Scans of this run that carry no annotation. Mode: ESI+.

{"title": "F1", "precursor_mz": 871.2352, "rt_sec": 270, "mz_values": [622.0278, 235.1987, 234.1964, 233.1926], "intensity_values": [101, 54, 377, 1000]}

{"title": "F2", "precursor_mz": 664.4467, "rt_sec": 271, "mz_values": [622.0292, 558.0369, 553.9623, 540.0074, 389.0814, 331.9485, 316.2061, 233.1886, 172.9824, 103.0767], "intensity_values": [1000, 112, 126, 160, 120, 105, 105, 284, 140, 118]}

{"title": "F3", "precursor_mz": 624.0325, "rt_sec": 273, "mz_values": [622.0286, 558.0135, 540.0059, 477.9896], "intensity_values": [1000, 41, 104, 37]}

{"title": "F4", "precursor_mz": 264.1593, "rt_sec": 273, "mz_values": [220.1774, 219.1774, 203.1491, 175.1642, 156.8994, 155.0863, 131.0625, 119.0876, 105.0715, 102.9703], "intensity_values": [145, 1000, 426, 121, 140, 121, 171, 140, 147, 137]}

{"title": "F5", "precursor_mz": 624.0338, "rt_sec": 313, "mz_values": [622.0287, 558.0173, 540.0064, 477.9886, 475.9944, 455.9888, 413.9753, 393.9695], "intensity_values": [1000, 58, 125, 61, 42, 36, 31, 30]}

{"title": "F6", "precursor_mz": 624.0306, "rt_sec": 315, "mz_values": [622.0300, 558.0164, 541.0087, 540.0054, 477.9884], "intensity_values": [1000, 41, 31, 101, 47]}

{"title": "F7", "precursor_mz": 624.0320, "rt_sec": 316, "mz_values": [622.0287, 558.0157, 540.0049, 477.9888], "intensity_values": [1000, 36, 132, 43]}

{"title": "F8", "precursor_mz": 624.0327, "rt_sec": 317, "mz_values": [622.0281, 558.0166, 540.0063, 477.9902, 475.9932, 455.9862, 393.9723], "intensity_values": [1000, 54, 143, 72, 32, 31, 39]}

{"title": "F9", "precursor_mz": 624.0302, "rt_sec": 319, "mz_values": [622.0295, 558.0161, 540.0059, 477.9863, 475.9927, 455.9876], "intensity_values": [1000, 52, 157, 70, 45, 39]}

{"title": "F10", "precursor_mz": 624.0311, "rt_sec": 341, "mz_values": [622.0294, 558.0120, 540.0061, 477.9908, 475.9939, 415.9709], "intensity_values": [1000, 40, 131, 52, 31, 31]}

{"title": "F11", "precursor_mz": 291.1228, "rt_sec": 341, "mz_values": [289.1093, 278.0852, 246.1071, 209.1144, 171.1381, 167.8650, 140.9732, 133.1080, 99.0789, 48.9033], "intensity_values": [103, 101, 105, 101, 1000, 119, 108, 112, 121, 99]}

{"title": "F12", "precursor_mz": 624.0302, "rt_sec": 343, "mz_values": [622.0289, 558.0156, 540.0059, 477.9898, 475.9964, 455.9874, 393.9713], "intensity_values": [1000, 62, 147, 39, 32, 32, 52]}

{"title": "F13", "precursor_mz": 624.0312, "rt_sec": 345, "mz_values": [622.0301, 540.0066, 477.9898], "intensity_values": [1000, 122, 31]}

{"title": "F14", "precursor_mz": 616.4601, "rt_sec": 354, "mz_values": [540.0038, 511.0670, 470.8570, 415.2338, 414.8003, 391.0770, 375.2513, 375.2089, 295.2370, 158.1299], "intensity_values": [1000, 526, 516, 516, 526, 516, 516, 526, 558, 695]}

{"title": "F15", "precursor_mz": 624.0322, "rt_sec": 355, "mz_values": [622.0297, 558.0171, 540.0044, 477.9882, 475.9893, 413.9774], "intensity_values": [1000, 34, 144, 58, 35, 32]}

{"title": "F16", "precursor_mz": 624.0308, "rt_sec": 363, "mz_values": [622.0291, 558.0165, 540.0063, 477.9890, 475.9986, 415.9737], "intensity_values": [1000, 41, 143, 45, 41, 33]}

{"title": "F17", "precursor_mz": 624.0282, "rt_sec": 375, "mz_values": [624.0313, 622.0279, 558.0165, 540.0042, 477.9915, 475.9899, 455.9896, 393.9726], "intensity_values": [47, 1000, 84, 118, 59, 40, 32, 33]}

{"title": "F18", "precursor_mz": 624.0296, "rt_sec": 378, "mz_values": [622.0283, 558.0082, 540.0048, 477.9884, 393.9723], "intensity_values": [1000, 51, 107, 56, 42]}

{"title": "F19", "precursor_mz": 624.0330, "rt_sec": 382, "mz_values": [624.0346, 622.0287, 558.0174, 540.0051, 477.9908, 455.9852, 393.9730], "intensity_values": [47, 1000, 48, 130, 56, 32, 37]}

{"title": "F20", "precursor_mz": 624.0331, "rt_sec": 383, "mz_values": [624.0293, 622.0295, 558.0121, 540.0052, 477.9922, 475.9922, 393.9697], "intensity_values": [38, 1000, 56, 161, 59, 34, 44]}

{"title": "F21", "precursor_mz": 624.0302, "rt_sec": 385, "mz_values": [622.0270, 540.0049, 477.9886, 455.9872], "intensity_values": [1000, 139, 63, 49]}

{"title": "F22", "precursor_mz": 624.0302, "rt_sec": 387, "mz_values": [622.0273, 558.0156, 540.0067, 477.9897, 415.9788], "intensity_values": [1000, 61, 113, 30, 32]}

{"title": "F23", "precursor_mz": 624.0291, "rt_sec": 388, "mz_values": [622.0277, 558.0181, 540.0037, 477.9875, 393.9764], "intensity_values": [1000, 52, 101, 40, 36]}

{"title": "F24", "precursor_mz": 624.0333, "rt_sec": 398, "mz_values": [622.0297, 558.0188, 540.0056, 477.9891, 393.9721], "intensity_values": [1000, 46, 113, 51, 31]}

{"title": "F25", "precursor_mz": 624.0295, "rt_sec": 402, "mz_values": [624.0287, 622.0289, 540.0058, 477.9886, 413.9780, 393.9731], "intensity_values": [34, 1000, 140, 37, 31, 32]}

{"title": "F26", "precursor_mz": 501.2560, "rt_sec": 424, "mz_values": [501.2560, 467.2011, 439.1100, 370.1994, 356.2874, 339.1577, 232.8518, 186.9944, 179.0998, 163.1479], "intensity_values": [1000, 122, 117, 106, 115, 113, 137, 194, 99, 113]}

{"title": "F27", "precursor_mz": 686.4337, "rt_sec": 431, "mz_values": [686.4327, 628.1634, 498.7617, 498.2822, 471.9103, 398.9613, 338.9267, 228.9748, 214.9634, 104.9926], "intensity_values": [1000, 184, 177, 199, 180, 199, 177, 184, 180, 305]}

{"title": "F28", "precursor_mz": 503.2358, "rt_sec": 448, "mz_values": [501.2473, 422.2320, 421.2299, 356.9669, 324.8931, 321.1402, 271.1031, 221.0579, 187.0022, 146.9856], "intensity_values": [186, 217, 1000, 124, 119, 261, 119, 256, 137, 121]}

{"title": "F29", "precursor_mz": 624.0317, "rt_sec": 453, "mz_values": [622.0284, 559.0219, 558.0087, 541.0162, 540.0080, 477.9887, 475.9900, 413.9821, 351.9645], "intensity_values": [1000, 30, 58, 30, 146, 61, 36, 37, 32]}

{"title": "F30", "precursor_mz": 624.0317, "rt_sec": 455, "mz_values": [624.0397, 622.0291, 558.0148, 540.0070, 477.9889, 413.9849, 393.9708], "intensity_values": [32, 1000, 31, 124, 47, 39, 54]}

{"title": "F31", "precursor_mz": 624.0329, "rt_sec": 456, "mz_values": [622.0289, 558.0236, 541.0049, 540.0063, 477.9879, 351.9576], "intensity_values": [1000, 35, 38, 150, 55, 35]}

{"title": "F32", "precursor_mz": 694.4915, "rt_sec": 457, "mz_values": [664.4562, 663.4498, 608.3915, 607.3875, 552.3385, 551.3292, 496.2696, 495.2696, 439.2052, 228.9896], "intensity_values": [180, 376, 655, 597, 367, 811, 194, 1000, 204, 197]}

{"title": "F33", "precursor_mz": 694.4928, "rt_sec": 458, "mz_values": [664.4618, 663.4521, 608.3895, 607.3856, 552.3337, 551.3275, 496.2696, 495.2656, 439.1994, 187.0062], "intensity_values": [641, 593, 339, 827, 191, 1000, 361, 938, 345, 211]}

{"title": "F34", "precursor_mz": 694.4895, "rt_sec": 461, "mz_values": [665.4528, 664.4571, 663.4527, 608.3909, 607.3875, 552.3350, 551.3254, 496.2644, 495.2657, 439.2034], "intensity_values": [184, 680, 411, 405, 859, 434, 852, 236, 1000, 225]}

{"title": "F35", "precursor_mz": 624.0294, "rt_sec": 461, "mz_values": [622.0289, 558.0174, 540.0054, 477.9905, 475.9943, 413.9783, 393.9716], "intensity_values": [1000, 60, 123, 78, 35, 41, 46]}

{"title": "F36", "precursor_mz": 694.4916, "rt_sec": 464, "mz_values": [664.4546, 663.4533, 609.3990, 608.3874, 607.3860, 552.3290, 551.3253, 496.2700, 495.2657, 439.2015], "intensity_values": [172, 362, 127, 264, 572, 527, 1000, 303, 641, 240]}

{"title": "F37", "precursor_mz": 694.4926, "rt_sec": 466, "mz_values": [665.4647, 664.4496, 663.4510, 608.3826, 607.3889, 552.3311, 551.3267, 496.2693, 495.2630, 439.2028], "intensity_values": [227, 340, 880, 336, 502, 454, 1000, 412, 819, 401]}

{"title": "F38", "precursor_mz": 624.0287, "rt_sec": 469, "mz_values": [624.0320, 622.0286, 558.0166, 541.0067, 540.0048, 477.9882, 455.9852, 393.9736], "intensity_values": [42, 1000, 41, 36, 100, 64, 34, 48]}

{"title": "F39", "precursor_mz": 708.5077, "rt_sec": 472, "mz_values": [663.4500, 607.3878, 551.3293, 496.2773, 495.2651, 486.0753, 439.2087, 269.0011, 228.9790, 104.9920], "intensity_values": [603, 598, 815, 307, 1000, 175, 246, 193, 175, 254]}

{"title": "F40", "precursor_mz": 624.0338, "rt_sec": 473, "mz_values": [624.0371, 622.0288, 558.0168, 540.0035, 477.9850, 475.9924, 393.9712], "intensity_values": [40, 1000, 59, 116, 51, 32, 33]}

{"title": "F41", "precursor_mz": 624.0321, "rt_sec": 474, "mz_values": [622.0274, 558.0219, 540.0062, 477.9920], "intensity_values": [1000, 36, 148, 56]}

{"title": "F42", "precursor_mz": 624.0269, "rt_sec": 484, "mz_values": [624.0345, 622.0290, 558.0193, 540.0028, 477.9849, 455.9911], "intensity_values": [31, 1000, 35, 166, 55, 36]}

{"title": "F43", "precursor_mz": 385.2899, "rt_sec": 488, "mz_values": [385.2882, 369.1314, 302.9575, 291.0087, 279.0711, 274.1797, 223.1330, 193.1611, 184.8871, 157.1238], "intensity_values": [1000, 267, 118, 118, 118, 172, 135, 122, 155, 118]}

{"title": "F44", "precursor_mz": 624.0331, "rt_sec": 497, "mz_values": [624.0288, 622.0274, 558.0158, 540.0076, 477.9968, 455.9901, 413.9771], "intensity_values": [33, 1000, 31, 116, 45, 35, 40]}

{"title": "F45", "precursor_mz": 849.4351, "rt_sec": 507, "mz_values": [767.4315, 687.4357, 686.4343, 685.4361, 439.9105, 430.8879, 268.9995, 189.1035, 182.1921, 120.9856], "intensity_values": [109, 166, 369, 1000, 129, 118, 190, 111, 127, 114]}

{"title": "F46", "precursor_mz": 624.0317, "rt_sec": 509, "mz_values": [622.0288, 558.0179, 541.0121, 540.0073, 477.9853, 475.9975, 413.9792, 393.9711, 331.9559, 292.9258], "intensity_values": [1000, 57, 42, 137, 108, 86, 66, 68, 40, 40]}

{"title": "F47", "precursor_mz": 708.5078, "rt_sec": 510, "mz_values": [664.4550, 663.4537, 608.3929, 607.3891, 552.3336, 551.3994, 551.3289, 496.2680, 495.2660, 439.2051], "intensity_values": [332, 740, 415, 933, 358, 100, 1000, 278, 717, 134]}

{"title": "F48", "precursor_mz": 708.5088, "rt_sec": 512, "mz_values": [664.4556, 663.4529, 608.3932, 607.3888, 552.3306, 551.3278, 496.2668, 495.2671, 440.2021, 439.2026], "intensity_values": [370, 779, 377, 1000, 525, 995, 355, 735, 109, 236]}

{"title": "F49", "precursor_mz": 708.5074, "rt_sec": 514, "mz_values": [664.4560, 663.4550, 608.3924, 607.3872, 553.3340, 552.3301, 551.3292, 496.2701, 495.2672, 439.2039], "intensity_values": [360, 717, 393, 817, 129, 336, 1000, 277, 673, 149]}

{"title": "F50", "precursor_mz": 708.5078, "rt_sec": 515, "mz_values": [664.4546, 663.4540, 609.3982, 608.3924, 607.3881, 552.3325, 551.3269, 496.2678, 495.2646, 439.2029], "intensity_values": [368, 780, 157, 256, 866, 242, 796, 414, 1000, 207]}

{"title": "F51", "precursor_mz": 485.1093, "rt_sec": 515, "mz_values": [485.1118, 301.0559, 300.0618, 282.0526, 227.1979, 227.0397, 224.0670, 223.0628, 207.0352, 172.9864], "intensity_values": [1000, 163, 152, 190, 132, 131, 206, 338, 188, 137]}

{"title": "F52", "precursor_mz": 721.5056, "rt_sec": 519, "mz_values": [686.4230, 685.4332, 685.1603, 664.4624, 552.3262, 516.9866, 287.0130, 262.9765, 228.9849, 212.0087], "intensity_values": [104, 1000, 86, 102, 107, 86, 87, 100, 264, 86]}

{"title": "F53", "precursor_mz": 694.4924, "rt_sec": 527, "mz_values": [665.4642, 664.4597, 663.4504, 609.3956, 608.3962, 607.3907, 552.3297, 551.3307, 496.2696, 495.2652], "intensity_values": [168, 394, 690, 145, 201, 1000, 282, 789, 305, 696]}

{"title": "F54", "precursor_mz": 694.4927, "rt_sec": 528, "mz_values": [664.4603, 663.4556, 608.3953, 607.3903, 553.3353, 552.3361, 551.3273, 496.2706, 495.2658, 439.2061], "intensity_values": [236, 525, 215, 542, 133, 292, 703, 275, 1000, 171]}

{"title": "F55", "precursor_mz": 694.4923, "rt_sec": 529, "mz_values": [664.4551, 663.4541, 609.4014, 608.3940, 607.3915, 552.3286, 551.3275, 496.2744, 495.2659, 439.2060], "intensity_values": [175, 945, 143, 492, 748, 414, 1000, 324, 871, 343]}

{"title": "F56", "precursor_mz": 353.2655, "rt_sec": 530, "mz_values": [351.2041, 268.9961, 211.1031, 188.0058, 186.9933, 185.1670, 177.1620, 135.1064, 104.9923, 97.0995], "intensity_values": [101, 114, 112, 121, 197, 116, 110, 110, 1000, 98]}

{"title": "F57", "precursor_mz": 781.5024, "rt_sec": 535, "mz_values": [701.4129, 466.2303, 320.9271, 228.9821, 124.0894, 122.0945, 120.0600, 119.0614, 50.0603, 49.9872], "intensity_values": [209, 111, 130, 197, 111, 222, 111, 1000, 177, 130]}

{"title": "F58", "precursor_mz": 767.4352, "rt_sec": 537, "mz_values": [767.4398, 687.4365, 686.4362, 685.5670, 685.4355, 685.3108, 685.1182, 514.9312, 357.1492, 102.1221], "intensity_values": [60, 122, 443, 44, 1000, 58, 42, 42, 73, 42]}

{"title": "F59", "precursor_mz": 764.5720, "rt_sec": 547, "mz_values": [726.3726, 687.4406, 686.4391, 685.4354, 685.2296, 344.9174, 269.0005, 228.9785, 104.9917, 102.1243], "intensity_values": [46, 152, 589, 1000, 52, 51, 68, 52, 62, 61]}

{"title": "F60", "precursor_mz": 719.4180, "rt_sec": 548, "mz_values": [719.4257, 607.3759, 551.3347, 474.1964, 307.1288, 268.9997, 228.9876, 159.0771, 107.9678, 104.9926], "intensity_values": [1000, 66, 69, 56, 67, 57, 117, 85, 53, 52]}

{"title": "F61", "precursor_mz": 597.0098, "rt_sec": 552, "mz_values": [430.9565, 348.8915, 311.3285, 299.3058, 271.9915, 270.0062, 269.0001, 266.8890, 186.9957, 179.1346], "intensity_values": [137, 153, 148, 208, 139, 224, 467, 197, 1000, 142]}

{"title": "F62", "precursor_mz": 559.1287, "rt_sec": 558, "mz_values": [559.1358, 357.0697, 355.0689, 301.0604, 286.0137, 283.0536, 268.9995, 226.0518, 225.0628, 223.0676], "intensity_values": [1000, 244, 175, 158, 147, 141, 146, 144, 279, 399]}

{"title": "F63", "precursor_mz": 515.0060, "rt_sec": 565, "mz_values": [513.4133, 429.3295, 371.1600, 269.0038, 266.8924, 187.9972, 186.9965, 184.8905, 129.9771, 104.9902], "intensity_values": [173, 242, 204, 474, 204, 222, 1000, 381, 144, 397]}

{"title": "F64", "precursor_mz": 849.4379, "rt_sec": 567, "mz_values": [687.4539, 686.4329, 685.4327, 617.1703, 471.9080, 432.9991, 355.0746, 341.0033, 186.9966, 181.1045], "intensity_values": [219, 634, 1000, 145, 138, 197, 188, 133, 166, 131]}

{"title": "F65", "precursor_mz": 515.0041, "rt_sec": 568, "mz_values": [512.3193, 348.8842, 269.0019, 266.8951, 189.0029, 186.9972, 184.9785, 184.8914, 174.1295, 104.9930], "intensity_values": [114, 194, 473, 145, 134, 1000, 193, 290, 101, 387]}

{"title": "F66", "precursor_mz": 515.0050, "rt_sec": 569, "mz_values": [270.0137, 269.0005, 266.8943, 188.0007, 186.9957, 184.9821, 184.8901, 135.0034, 104.9922, 104.8722], "intensity_values": [121, 222, 266, 193, 1000, 107, 345, 109, 423, 113]}

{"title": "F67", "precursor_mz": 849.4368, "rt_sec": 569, "mz_values": [687.4930, 687.4852, 687.4266, 686.4405, 685.4355, 355.0779, 309.2834, 281.0541, 186.9998, 186.1296], "intensity_values": [120, 103, 129, 522, 1000, 147, 120, 103, 139, 156]}

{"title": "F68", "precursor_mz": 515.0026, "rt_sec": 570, "mz_values": [512.3235, 268.9995, 266.8911, 186.9969, 185.8893, 184.8896, 171.1015, 160.1170, 129.9862, 104.9917], "intensity_values": [99, 292, 180, 1000, 99, 229, 103, 114, 108, 319]}

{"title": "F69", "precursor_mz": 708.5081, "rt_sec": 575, "mz_values": [664.4572, 663.4542, 608.3965, 607.3926, 553.3343, 552.3337, 551.3300, 496.2699, 495.2676, 439.2053], "intensity_values": [307, 614, 343, 841, 77, 325, 930, 283, 1000, 180]}

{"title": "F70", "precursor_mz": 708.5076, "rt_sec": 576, "mz_values": [664.4586, 663.4567, 609.3945, 608.3938, 607.3903, 552.3318, 551.3299, 496.2688, 495.2684, 439.2025], "intensity_values": [363, 768, 88, 301, 943, 354, 1000, 316, 959, 179]}

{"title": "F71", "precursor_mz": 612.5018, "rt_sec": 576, "mz_values": [565.5601, 357.0736, 356.0699, 355.0772, 310.3132, 299.0621, 285.0097, 281.0570, 221.0833, 133.0847], "intensity_values": [439, 466, 458, 1000, 427, 443, 626, 435, 424, 443]}

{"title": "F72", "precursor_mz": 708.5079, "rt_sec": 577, "mz_values": [664.4606, 663.4542, 609.3945, 608.3967, 607.3916, 552.3343, 551.3298, 496.2701, 495.2676, 439.2038], "intensity_values": [354, 796, 144, 445, 791, 370, 938, 356, 1000, 234]}

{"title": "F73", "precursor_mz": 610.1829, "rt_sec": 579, "mz_values": [420.9860, 356.0707, 355.0705, 299.0626, 282.2874, 282.0547, 267.0021, 239.0919, 221.0883, 149.0458], "intensity_values": [228, 212, 1000, 304, 258, 221, 357, 280, 289, 258]}

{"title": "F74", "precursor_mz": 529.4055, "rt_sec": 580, "mz_values": [529.4065, 389.3031, 367.2110, 269.0096, 266.8841, 244.8495, 227.1991, 179.1510, 132.9894, 129.9954], "intensity_values": [1000, 107, 93, 91, 87, 99, 182, 95, 99, 110]}

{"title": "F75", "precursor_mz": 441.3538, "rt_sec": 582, "mz_values": [441.3589, 357.1611, 352.6793, 303.1627, 226.8831, 186.9984, 184.8881, 163.0112, 129.9953, 104.9904], "intensity_values": [1000, 99, 103, 95, 99, 119, 172, 108, 119, 119]}

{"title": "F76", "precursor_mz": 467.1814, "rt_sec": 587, "mz_values": [387.1928, 386.1840, 385.1814, 316.1512, 301.0201, 300.3236, 282.2838, 220.8319, 184.8922, 119.0819], "intensity_values": [221, 264, 1000, 178, 217, 198, 198, 178, 178, 194]}

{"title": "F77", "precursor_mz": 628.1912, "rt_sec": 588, "mz_values": [359.0295, 357.0734, 356.0730, 355.0727, 299.0645, 285.0117, 281.0533, 267.0016, 225.0481, 223.0656], "intensity_values": [264, 305, 402, 1000, 373, 523, 328, 339, 284, 660]}

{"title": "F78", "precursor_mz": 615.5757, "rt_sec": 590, "mz_values": [615.5810, 613.5649, 372.1717, 362.3072, 282.2897, 269.0003, 185.8907, 184.8920, 177.1091, 133.0910], "intensity_values": [1000, 62, 73, 49, 50, 77, 50, 114, 58, 51]}

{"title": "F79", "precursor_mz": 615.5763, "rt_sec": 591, "mz_values": [615.5790, 613.4448, 613.3893, 420.2375, 333.1941, 232.1335, 227.2059, 177.1083, 166.0974, 155.0962], "intensity_values": [1000, 82, 63, 62, 83, 61, 73, 94, 67, 100]}

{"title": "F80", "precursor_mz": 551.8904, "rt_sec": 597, "mz_values": [435.3311, 283.2797, 283.1672, 271.2725, 221.1371, 184.8877, 177.1183, 166.0873, 155.0975, 133.0856], "intensity_values": [556, 653, 621, 677, 782, 637, 564, 621, 1000, 693]}

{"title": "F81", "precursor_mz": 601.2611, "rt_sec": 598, "mz_values": [521.2717, 520.5745, 520.2663, 519.2632, 357.1540, 281.1049, 192.0107, 186.9877, 130.1643, 117.0871], "intensity_values": [177, 34, 346, 1000, 41, 37, 32, 38, 42, 35]}

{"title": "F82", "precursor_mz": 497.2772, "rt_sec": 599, "mz_values": [441.2200, 413.2727, 366.1772, 358.1526, 254.9921, 206.1268, 189.9774, 186.9980, 185.8748, 172.9821], "intensity_values": [1000, 432, 277, 221, 268, 235, 258, 869, 263, 296]}

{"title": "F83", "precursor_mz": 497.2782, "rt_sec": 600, "mz_values": [497.2832, 442.2381, 442.2142, 441.2231, 414.2737, 413.2678, 385.1523, 309.1305, 308.1198, 301.1823], "intensity_values": [1000, 88, 86, 346, 129, 175, 109, 94, 193, 83]}

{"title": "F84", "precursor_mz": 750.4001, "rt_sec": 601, "mz_values": [713.3843, 712.3860, 711.4904, 711.3875, 710.3872, 709.3821, 653.3268, 521.2855, 520.2681, 519.2614], "intensity_values": [77, 139, 57, 569, 422, 1000, 64, 47, 43, 56]}

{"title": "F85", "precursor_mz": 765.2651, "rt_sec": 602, "mz_values": [686.4424, 685.4490, 683.2621, 649.9259, 521.2693, 520.2610, 519.2587, 319.8778, 103.1346, 102.1275], "intensity_values": [192, 468, 225, 144, 134, 329, 1000, 153, 132, 161]}

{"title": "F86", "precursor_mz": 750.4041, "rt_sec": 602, "mz_values": [713.3892, 712.4914, 712.3793, 711.3785, 711.1800, 710.3820, 709.3843, 695.3587, 589.4003, 125.1307], "intensity_values": [131, 55, 208, 454, 42, 367, 1000, 46, 36, 36]}

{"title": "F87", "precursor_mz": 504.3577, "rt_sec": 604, "mz_values": [459.3105, 404.2405, 403.2426, 349.1878, 348.1861, 347.1819, 307.1086, 291.1172, 235.0529, 184.8888], "intensity_values": [263, 243, 526, 266, 538, 1000, 401, 725, 494, 260]}

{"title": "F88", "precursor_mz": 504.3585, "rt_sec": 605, "mz_values": [501.3671, 460.3137, 404.2420, 403.2408, 348.1808, 347.1792, 292.1165, 291.1148, 235.0554, 184.8860], "intensity_values": [127, 150, 336, 349, 358, 1000, 181, 794, 336, 135]}

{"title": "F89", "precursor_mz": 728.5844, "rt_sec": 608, "mz_values": [711.5740, 688.4375, 687.4335, 686.4401, 685.4383, 667.5126, 442.2711, 341.3432, 177.1121, 133.0876], "intensity_values": [53, 51, 124, 395, 1000, 49, 45, 46, 108, 82]}

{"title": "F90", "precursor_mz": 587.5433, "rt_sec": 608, "mz_values": [587.5484, 543.1876, 538.5445, 519.3069, 503.3034, 425.2999, 283.2978, 282.3202, 184.8973, 165.0971], "intensity_values": [1000, 113, 120, 123, 130, 125, 142, 118, 116, 130]}

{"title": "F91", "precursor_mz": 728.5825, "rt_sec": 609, "mz_values": [711.5804, 688.4524, 687.4347, 686.4384, 685.5396, 685.4380, 566.4150, 221.1392, 211.9948, 133.0905], "intensity_values": [78, 48, 108, 514, 45, 1000, 52, 55, 60, 99]}

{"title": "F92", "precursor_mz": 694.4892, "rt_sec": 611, "mz_values": [691.5305, 664.4636, 664.4492, 663.4516, 608.4050, 607.3890, 552.3246, 551.3284, 496.2799, 495.2687], "intensity_values": [212, 142, 276, 594, 142, 322, 258, 564, 461, 1000]}

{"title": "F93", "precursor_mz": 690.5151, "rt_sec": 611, "mz_values": [690.5198, 688.4412, 687.4395, 663.4560, 607.3844, 551.3318, 495.2742, 431.0760, 238.1746, 157.1219], "intensity_values": [567, 455, 1000, 615, 247, 242, 411, 221, 216, 247]}

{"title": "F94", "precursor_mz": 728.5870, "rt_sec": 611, "mz_values": [704.4512, 687.4402, 686.4382, 685.5311, 685.4361, 459.2721, 343.9952, 233.9736, 103.0758, 97.1000], "intensity_values": [46, 167, 504, 61, 1000, 40, 39, 40, 38, 48]}

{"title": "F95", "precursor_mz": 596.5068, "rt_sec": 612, "mz_values": [579.4911, 328.3336, 327.3395, 327.1973, 310.3127, 255.2316, 183.2113, 177.1172, 133.0860, 122.0949], "intensity_values": [241, 219, 470, 197, 1000, 192, 224, 457, 430, 235]}

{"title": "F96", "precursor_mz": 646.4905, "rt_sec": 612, "mz_values": [646.4948, 644.8466, 643.5157, 583.3482, 498.0756, 374.1480, 367.1538, 310.3056, 301.1615, 224.8839], "intensity_values": [1000, 149, 146, 142, 146, 149, 165, 142, 180, 165]}

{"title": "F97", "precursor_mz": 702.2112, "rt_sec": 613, "mz_values": [429.0908, 371.1030, 359.0300, 357.0713, 356.0744, 355.0728, 341.0207, 299.0641, 281.0539, 223.0665], "intensity_values": [327, 333, 325, 268, 290, 1000, 354, 437, 324, 625]}

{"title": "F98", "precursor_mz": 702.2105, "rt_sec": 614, "mz_values": [371.0999, 359.0326, 356.0696, 355.0739, 341.0224, 299.0641, 285.0156, 281.0511, 225.0485, 223.0649], "intensity_values": [440, 274, 422, 1000, 459, 361, 287, 338, 307, 352]}

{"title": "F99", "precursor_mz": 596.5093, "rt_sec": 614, "mz_values": [594.6084, 519.2718, 327.3373, 327.2021, 312.3205, 311.3157, 310.3136, 269.0080, 186.9980, 122.0986], "intensity_values": [274, 296, 425, 199, 382, 758, 1000, 357, 215, 263]}

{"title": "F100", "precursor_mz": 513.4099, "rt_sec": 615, "mz_values": [513.4153, 511.2897, 366.8950, 269.0015, 266.9020, 264.8642, 224.8811, 186.9988, 184.8925, 104.9925], "intensity_values": [1000, 46, 45, 58, 72, 42, 42, 100, 84, 61]}

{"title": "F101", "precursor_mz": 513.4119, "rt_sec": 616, "mz_values": [513.4155, 511.3301, 503.8798, 293.9994, 268.9971, 255.2286, 186.9952, 184.8864, 183.1469, 46.9581], "intensity_values": [1000, 49, 57, 48, 52, 59, 107, 71, 45, 46]}

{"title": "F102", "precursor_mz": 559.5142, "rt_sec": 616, "mz_values": [559.5195, 557.4392, 485.2542, 372.1662, 324.3106, 281.0824, 211.9864, 184.9814, 149.0405, 104.9905], "intensity_values": [1000, 852, 100, 171, 104, 96, 113, 110, 98, 98]}

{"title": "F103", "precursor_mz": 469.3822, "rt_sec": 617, "mz_values": [466.2662, 408.7172, 385.3661, 385.1920, 365.1410, 346.7891, 304.3170, 289.8509, 198.9700, 184.8984], "intensity_values": [388, 422, 362, 716, 379, 465, 388, 439, 439, 1000]}

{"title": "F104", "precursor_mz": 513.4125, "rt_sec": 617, "mz_values": [513.4124, 441.4690, 371.1501, 265.1716, 213.2244, 186.9997, 185.8993, 184.8940, 133.0903, 129.9909], "intensity_values": [1000, 122, 124, 114, 132, 114, 132, 159, 114, 119]}

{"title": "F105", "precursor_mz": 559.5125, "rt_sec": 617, "mz_values": [559.5178, 557.4417, 419.2323, 399.1935, 387.8959, 371.1680, 286.8120, 282.2777, 235.2133, 169.1952], "intensity_values": [1000, 395, 68, 68, 71, 71, 68, 79, 85, 68]}

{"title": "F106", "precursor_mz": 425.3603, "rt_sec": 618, "mz_values": [425.3653, 423.2029, 408.8579, 385.1766, 299.2665, 285.1105, 255.2316, 185.8884, 170.1535, 133.0811], "intensity_values": [1000, 133, 114, 114, 144, 106, 106, 119, 142, 133]}

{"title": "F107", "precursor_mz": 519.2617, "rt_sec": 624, "mz_values": [519.2607, 517.3658, 475.2983, 357.1507, 293.9996, 269.3133, 191.8047, 184.8922, 118.9866, 104.9858], "intensity_values": [1000, 220, 189, 129, 121, 142, 129, 184, 121, 123]}

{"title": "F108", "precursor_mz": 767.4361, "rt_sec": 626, "mz_values": [687.4578, 686.4339, 685.4372, 556.0314, 519.2629, 393.9271, 233.1745, 174.1324, 124.0788, 102.1282], "intensity_values": [212, 335, 1000, 166, 209, 188, 156, 182, 185, 252]}

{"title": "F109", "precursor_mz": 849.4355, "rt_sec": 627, "mz_values": [775.1715, 687.4404, 686.4442, 685.5164, 685.4368, 656.4064, 475.3141, 418.0119, 175.1405, 117.0960], "intensity_values": [95, 94, 343, 116, 1000, 94, 97, 84, 179, 92]}

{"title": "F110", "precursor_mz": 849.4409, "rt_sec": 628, "mz_values": [719.9869, 703.4880, 687.4488, 686.5271, 686.4438, 685.4390, 618.6057, 558.8971, 269.0009, 214.1495], "intensity_values": [95, 88, 250, 98, 595, 1000, 90, 101, 113, 90]}

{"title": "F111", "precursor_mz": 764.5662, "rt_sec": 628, "mz_values": [687.4415, 686.4471, 685.4370, 279.9545, 268.9969, 241.0999, 104.9888, 103.1317, 102.1296, 84.9219], "intensity_values": [100, 311, 1000, 75, 146, 85, 175, 102, 342, 81]}

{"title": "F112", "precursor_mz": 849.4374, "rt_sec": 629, "mz_values": [688.4465, 688.4247, 687.4471, 686.4438, 685.5381, 685.4387, 226.1870, 186.9959, 150.0941, 101.0612], "intensity_values": [48, 54, 215, 538, 80, 1000, 53, 102, 50, 47]}

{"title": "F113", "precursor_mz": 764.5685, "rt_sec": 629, "mz_values": [686.4426, 685.4424, 644.3802, 322.9848, 285.0041, 269.0015, 186.9938, 103.1326, 102.1287, 69.9758], "intensity_values": [258, 1000, 49, 50, 49, 164, 52, 84, 374, 52]}

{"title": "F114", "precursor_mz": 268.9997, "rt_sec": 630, "mz_values": [237.1886, 222.1410, 212.1466, 186.9970, 185.1120, 184.9849, 168.0804, 144.0868, 105.9938, 104.9928], "intensity_values": [104, 98, 104, 503, 100, 180, 125, 98, 110, 1000]}

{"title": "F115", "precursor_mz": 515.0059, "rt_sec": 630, "mz_values": [513.4135, 293.9924, 270.0097, 269.0014, 205.0102, 188.0004, 186.9984, 184.8922, 105.1398, 104.9923], "intensity_values": [76, 64, 88, 674, 77, 236, 1000, 201, 62, 572]}

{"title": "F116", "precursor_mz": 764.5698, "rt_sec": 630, "mz_values": [686.4429, 685.4401, 519.2676, 270.0188, 269.0011, 187.0004, 184.8822, 104.9916, 103.1301, 102.1289], "intensity_values": [394, 1000, 57, 55, 186, 113, 54, 72, 73, 374]}

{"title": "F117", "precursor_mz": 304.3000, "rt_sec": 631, "mz_values": [302.1866, 288.1561, 261.1414, 223.1029, 213.2415, 212.2432, 191.1868, 151.0877, 92.0517, 91.0532], "intensity_values": [80, 105, 94, 101, 206, 1000, 98, 98, 101, 82]}

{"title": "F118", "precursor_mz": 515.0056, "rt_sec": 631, "mz_values": [326.0661, 270.0061, 269.0019, 266.8973, 189.0055, 188.0020, 186.9995, 184.8917, 105.9993, 104.9923], "intensity_values": [58, 86, 764, 201, 69, 122, 1000, 311, 82, 943]}

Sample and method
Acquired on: impact
Study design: Marine sea surface water and sea spray aerosol samples were collected over a period of weeks in a mesocosm-type study (CAICE). Surface water was extracted on C18 or carbon (CARB) solid-phase filters and compared with aerosol samples by LC-MS.
Sample: method: injection 20 uL; extract: carbon solid-phase filter; material: sea surface water
Dataset: CAICE CARB C18 Aerosol Headspace Samples Maxis Impact LCMS Runs
MassIVE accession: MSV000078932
